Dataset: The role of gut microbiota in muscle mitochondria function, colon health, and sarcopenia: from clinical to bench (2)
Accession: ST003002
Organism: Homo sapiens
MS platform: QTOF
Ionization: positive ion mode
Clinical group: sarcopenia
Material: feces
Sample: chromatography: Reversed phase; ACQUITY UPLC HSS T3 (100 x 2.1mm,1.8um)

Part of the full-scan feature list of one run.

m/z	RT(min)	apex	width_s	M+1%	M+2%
494.225	4.91	4.0e2	5	-	-
321.131	4.92	1.1e3	2	-	-
263.127	4.92	1.1e3	3	-	-
209.105	4.92	1.2e3	3	-	-
301.154	4.92	8.8e2	4	-	-
234.185	4.92	4.2e2	2	-	-
355.162	4.93	1.6e3	3	-	-
210.112	4.93	1.3e3	3	-	-
403.160	4.93	6.0e2	2	-	-
751.386	4.93	5.8e2	2	-	-
240.124	4.93	3.3e2	2	-	-
378.087	4.94	6.3e2	3	-	-
701.237	4.94	6.0e2	2	-	-
235.098	4.94	3.2e2	2	-	-
461.146	4.95	9.7e2	3	-	-
393.147	4.95	4.4e2	2	-	-
187.064	4.96	4.0e2	68	-	-
377.128	4.96	2.5e2	2	-	-
186.119	4.99	3.9e2	26	-	-
261.101	4.99	3.5e2	19	-	-
384.285	5.00	7.7e2	4	-	-
326.160	5.00	4.2e2	2	-	-
437.147	5.03	1.2e3	3	-	-
142.976	5.04	7.3e2	28	-	-
211.133	5.04	3.6e2	7	-	-
211.169	5.04	3.6e2	7	-	-
221.115	5.04	2.8e2	10	-	-
195.138	5.05	7.4e2	25	-	-
249.147	5.05	4.0e2	14	-	-
102.969	5.05	3.8e2	17	-	-
213.148	5.06	5.0e2	19	-	-
237.148	5.06	4.7e2	27	-	-
331.164	5.06	4.2e2	2	-	-
130.159	5.06	3.8e2	18	-	-
127.075	5.06	3.4e2	12	-	-
424.258	5.06	3.2e2	6	-	-
589.303	5.07	5.8e2	8	-	-
82.998	5.07	4.0e2	57	-	-
101.950	5.07	1.4e3	29	-	-
387.188	5.07	8.5e2	3	-	-
